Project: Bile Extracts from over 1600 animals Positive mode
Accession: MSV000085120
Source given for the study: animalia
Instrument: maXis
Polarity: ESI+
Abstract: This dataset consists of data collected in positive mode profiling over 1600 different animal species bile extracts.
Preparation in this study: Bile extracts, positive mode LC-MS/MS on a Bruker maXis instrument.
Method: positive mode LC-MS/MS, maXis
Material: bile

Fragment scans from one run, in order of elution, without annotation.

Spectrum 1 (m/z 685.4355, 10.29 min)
216.9203 5
225.0350 6
226.9500 19
297.2661 5
327.2408 5
349.0624 7
356.0700 7
359.0135 6
617.4854 8
685.4278 100

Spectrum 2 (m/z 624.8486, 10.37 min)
158.9687 7
200.9604 4
216.9228 14
218.8958 4
226.9516 16
289.9492 7
290.9193 3
340.3499 3
352.8835 4
393.9710 9
394.9782 4
413.9766 4
415.9742 5
455.9550 4
455.9991 8
475.9908 7
477.0273 3
477.9611 7
478.9988 3
539.9225 3
540.0132 20
542.0274 4
558.0238 8
559.0082 4
622.0283 100
622.5365 3
623.0347 21

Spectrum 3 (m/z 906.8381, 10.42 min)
134.0346 5
158.9616 21
223.1243 5
226.9507 100
294.9275 15
298.0312 5
362.9219 16
375.2164 6
430.9086 35
431.9177 9
571.9920 6

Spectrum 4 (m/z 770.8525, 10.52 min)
158.9611 27
184.0754 3
226.9506 100
227.9497 4
294.9406 6
295.9475 3
346.2062 3
362.8766 3
362.9294 19
371.2646 6
430.9176 9
498.9033 3
767.6459 3

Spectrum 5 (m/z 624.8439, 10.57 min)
134.9971 4
158.9690 8
200.9548 4
216.9243 16
218.9224 4
226.9514 13
236.2341 7
264.2691 6
269.9129 3
290.9048 4
290.9369 4
296.0836 4
309.2699 4
340.3552 4
354.8917 3
354.9437 4
393.9662 4
413.9709 8
415.9716 6
455.9847 3
477.9859 12
540.0117 16
540.9982 6
558.0195 5
621.5067 4
622.0258 100
622.9476 4
623.0309 17

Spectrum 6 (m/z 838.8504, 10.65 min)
130.9707 4
134.9986 5
158.9656 25
226.9538 100
227.9594 6
294.9350 18
301.9015 4
354.8878 4
362.7648 6
362.9238 30
363.9356 5
430.9058 19
462.3347 4
466.3271 5
584.4604 4
701.5645 4
701.6145 4
771.6386 7
773.5308 4

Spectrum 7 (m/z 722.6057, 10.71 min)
134.9943 4
140.0720 7
149.1372 4
200.9536 5
211.9149 3
216.9148 4
226.9480 21
237.2426 3
334.1657 6
334.2711 39
335.2821 8
336.2875 4
362.2903 3
685.4274 11
686.4525 4
719.5572 5
722.6109 100

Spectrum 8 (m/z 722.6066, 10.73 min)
99.0352 5
140.0738 5
158.9661 7
175.0146 5
177.0442 4
226.9429 14
227.0141 5
290.2238 5
296.9922 5
319.1202 5
334.2724 64
335.2674 15
362.9234 5
685.4292 28
719.5192 6
722.6053 100

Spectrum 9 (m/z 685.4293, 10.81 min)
148.9679 7
158.9698 15
175.0420 5
226.9531 14
317.2038 10
318.1823 5
471.4091 5
550.9860 7
685.4300 100

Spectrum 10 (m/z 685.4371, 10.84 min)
107.0696 5
135.0132 5
158.9550 7
172.0445 6
190.9039 6
192.9083 6
216.9245 8
226.9614 5
265.0092 6
317.2130 16
377.2474 5
685.4429 100

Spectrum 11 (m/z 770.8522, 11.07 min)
149.1438 3
158.9631 11
162.0150 3
200.9600 3
226.8851 3
226.9532 100
227.9552 5
270.9792 2
294.9385 12
362.9263 22
363.9454 3
371.2745 4
430.9116 15
431.9189 2
498.9062 4
767.6763 3
768.7554 2

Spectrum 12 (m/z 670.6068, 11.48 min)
132.9817 4
135.0064 6
158.9665 12
200.9382 6
226.9576 10
263.9301 4
294.9434 7
356.9873 4
466.8942 5
468.8979 4
670.6162 100

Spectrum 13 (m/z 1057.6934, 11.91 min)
102.1346 7
158.9374 10
158.9639 39
202.9584 5
212.0445 5
226.9505 100
252.9914 5
294.8534 5
362.9304 17
380.9207 5
430.9130 7
447.9068 10
550.2340 5
853.6943 5
853.7385 7

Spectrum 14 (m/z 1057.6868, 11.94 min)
131.0909 5
158.9628 67
191.1400 5
226.9520 100
228.9566 10
308.0091 6
362.9311 9
430.9066 10
447.9052 9
514.9249 5
647.0026 6
651.8234 5
853.7157 15

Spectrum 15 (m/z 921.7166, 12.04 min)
200.9567 5
226.9541 24
243.9503 6
257.2747 6
294.9524 5
310.9771 7
379.9121 6
447.9186 5
549.4755 12
571.4725 20
572.4387 9
600.5021 7
601.4965 7
613.4592 7
625.5200 7
853.5261 6
853.7296 100
854.5654 9
854.7371 50
854.8137 6
855.5710 5
855.6835 15
855.7364 28
856.7178 6
919.7369 17

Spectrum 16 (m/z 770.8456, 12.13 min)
107.0576 2
132.9831 2
158.9654 19
216.9270 3
226.8869 7
226.9500 100
227.9529 2
248.8388 2
294.9362 9
362.9213 10
363.9288 2
430.8586 3
430.9136 5
589.4619 2

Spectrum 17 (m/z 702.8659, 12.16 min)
158.9678 34
226.8844 2
226.9519 100
227.9510 3
294.9372 12
296.9167 2
362.9300 4
438.9618 2
550.3870 2
569.3786 2

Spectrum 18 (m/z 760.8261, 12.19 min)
144.9285 5
147.9878 7
148.0123 7
158.9235 6
158.9673 16
184.0751 87
186.0741 7
200.9508 17
215.8295 5
216.9234 30
218.9182 11
226.9525 100
285.9298 6
294.9177 7
336.9359 9
352.8391 5
352.8932 10
353.9092 5
362.9173 8
404.9195 8
420.8846 12
430.9107 8
486.2541 10
540.8806 6
556.8355 7
558.2497 10
560.2599 15
561.2637 9

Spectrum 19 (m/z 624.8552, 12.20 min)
103.0034 3
125.9916 3
158.9671 17
200.9577 17
210.9230 3
216.9244 25
218.9307 8
226.9542 26
228.9372 3
268.9847 4
311.9493 5
352.9489 5
362.9292 4
393.9673 5
415.9760 4
455.9944 8
477.9938 6
540.0118 14
541.0298 3
558.0260 7
560.1943 4
560.2585 19
622.0291 100
622.9026 3
623.0295 20

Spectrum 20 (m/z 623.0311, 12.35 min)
248.9832 5
289.9472 8
290.0054 5
290.9281 6
291.9338 6
309.9463 6
329.9543 9
331.9481 15
333.9557 5
349.9589 9
351.9522 7
352.9378 6
353.9527 7
393.9705 28
395.9633 6
411.9763 5
413.9735 24
415.9371 8
415.9738 10
455.9766 14
457.9857 5
475.9890 19
477.9877 44
478.9932 6
540.0068 100
541.0045 17
558.0145 35
623.0253 89

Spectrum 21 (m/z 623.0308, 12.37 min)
245.9409 5
287.9473 5
289.9387 5
290.9197 5
292.9362 5
329.9578 5
331.9504 15
333.9408 5
351.9571 16
353.9369 5
353.9671 5
391.9683 5
393.9673 17
395.9695 6
413.9799 13
414.9459 5
415.9680 18
455.9837 22
457.9852 10
475.9886 19
477.9884 35
478.9795 6
540.0030 100
540.9866 8
541.0157 8
558.0112 35
559.0263 5
623.0292 90

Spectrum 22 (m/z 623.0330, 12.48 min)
168.0056 3
285.9528 4
287.9485 5
289.9413 7
290.9331 5
291.9425 4
329.9547 4
331.9566 13
333.9484 5
349.9660 4
351.9574 8
353.9528 3
373.9720 4
391.9767 4
393.9712 23
395.9618 5
413.9770 16
415.9746 15
455.9875 23
457.9829 6
475.9905 22
477.9887 38
478.9919 6
540.0034 100
541.0061 11
558.0161 30
559.0201 5
623.0309 93

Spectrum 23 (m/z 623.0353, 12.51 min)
125.9948 5
269.9390 7
289.9409 8
290.9249 4
291.9433 5
309.9562 4
331.9519 14
333.9470 6
351.9624 11
353.9559 7
373.9647 5
391.9731 5
393.9724 25
395.9685 8
413.9778 17
414.9618 4
415.9680 15
455.9888 24
457.9876 6
475.9924 21
477.9889 41
478.9914 5
540.0067 100
541.0146 14
558.0175 35
559.0183 6
602.0380 4
623.0314 88

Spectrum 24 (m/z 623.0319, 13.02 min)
125.9955 5
269.9384 5
289.9447 9
290.9238 4
291.9397 5
309.9491 4
311.9504 4
329.9601 4
331.9547 14
351.9614 10
353.9548 6
373.9679 5
393.9704 22
395.9667 5
411.9834 4
413.9775 14
415.9687 11
416.9550 4
455.9867 23
457.9836 7
475.9929 24
477.9894 41
478.9890 6
540.0067 100
541.0095 13
558.0156 33
559.0208 5
623.0325 87

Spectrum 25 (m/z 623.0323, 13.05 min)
269.9376 4
274.9326 4
287.9469 5
289.9428 5
290.9270 6
291.9424 5
309.9521 4
329.9603 4
331.9526 11
333.9511 3
351.9599 9
352.9474 4
353.9527 4
373.9618 4
393.9686 21
395.9679 4
413.9750 13
415.9711 14
455.9850 21
457.9854 8
475.9939 22
477.9875 38
478.9840 5
540.0071 100
541.0090 12
558.0178 34
559.0168 5
623.0325 88

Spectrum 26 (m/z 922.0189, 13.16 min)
301.1434 9
622.0264 5
922.0137 100

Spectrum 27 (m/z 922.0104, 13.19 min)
301.1355 5
410.8796 5
526.8929 6
922.0195 100

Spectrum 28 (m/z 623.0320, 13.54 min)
125.9947 4
247.9321 3
269.9370 4
274.9318 4
287.9479 5
289.9433 7
290.9279 4
291.9355 4
311.9483 4
329.9529 4
331.9516 12
351.9606 12
353.9519 6
373.9616 4
391.9677 4
393.9709 30
395.9635 5
413.9754 18
415.9711 16
455.9890 23
457.9849 8
475.9946 27
477.9897 41
478.9856 6
540.0074 100
541.0095 13
558.0173 34
623.0322 93

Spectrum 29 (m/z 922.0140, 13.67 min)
164.0230 5
184.9512 6
301.1368 15
359.9296 6
713.9868 6
789.9506 7
922.0187 100
